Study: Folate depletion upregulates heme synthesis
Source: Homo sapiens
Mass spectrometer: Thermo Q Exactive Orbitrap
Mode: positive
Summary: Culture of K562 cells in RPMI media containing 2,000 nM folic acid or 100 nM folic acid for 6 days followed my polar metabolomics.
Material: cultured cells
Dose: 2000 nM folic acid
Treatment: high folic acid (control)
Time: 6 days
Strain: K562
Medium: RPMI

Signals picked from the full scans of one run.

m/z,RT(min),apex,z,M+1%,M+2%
215.019,8.27,8.5e5,-,-,-
295.051,8.27,7.4e5,1,18,-
352.055,8.27,7.3e5,-,-,-
303.119,8.27,7.0e5,-,-,-
299.088,8.27,6.7e5,-,-,-
269.027,8.27,6.7e5,-,-,-
166.071,8.27,6.5e5,-,-,-
344.062,8.27,6.4e5,-,-,-
158.056,8.27,6.2e5,-,-,-
247.045,8.27,6.0e5,-,-,-
245.077,8.27,5.9e5,-,-,-
175.119,8.27,5.8e5,-,-,-
360.056,8.27,5.0e5,-,-,-
329.062,8.27,4.8e5,-,-,-
403.128,8.27,4.4e5,-,-,-
377.083,8.27,4.2e5,-,-,-
206.103,8.27,4.1e5,-,-,-
251.008,8.27,3.9e5,-,-,-
185.128,8.27,3.5e5,-,-,-
296.098,8.27,3.4e5,-,-,-
274.103,8.27,3.4e5,-,-,-
189.037,8.27,3.3e5,-,-,-
98.984,8.27,3.0e5,-,-,-
194.118,8.27,3.0e5,-,-,-
168.077,8.27,2.9e5,-,-,-
264.071,8.27,2.9e5,-,-,-
150.076,8.27,2.9e5,-,-,-
201.051,8.27,2.5e5,-,-,-
291.119,8.27,2.5e5,-,-,-
199.072,8.27,2.3e5,-,-,-
318.082,8.27,2.1e5,-,-,-
142.050,8.27,2.1e5,-,-,-
271.093,8.27,1.8e5,-,-,-
336.082,8.27,1.7e5,-,-,-
302.098,8.27,1.7e5,-,-,-
389.119,8.27,1.6e5,-,-,-
292.034,8.27,1.6e5,-,-,-
388.088,8.27,1.6e5,-,-,-
293.098,8.27,1.6e5,-,-,-
350.072,8.27,1.5e5,-,-,-
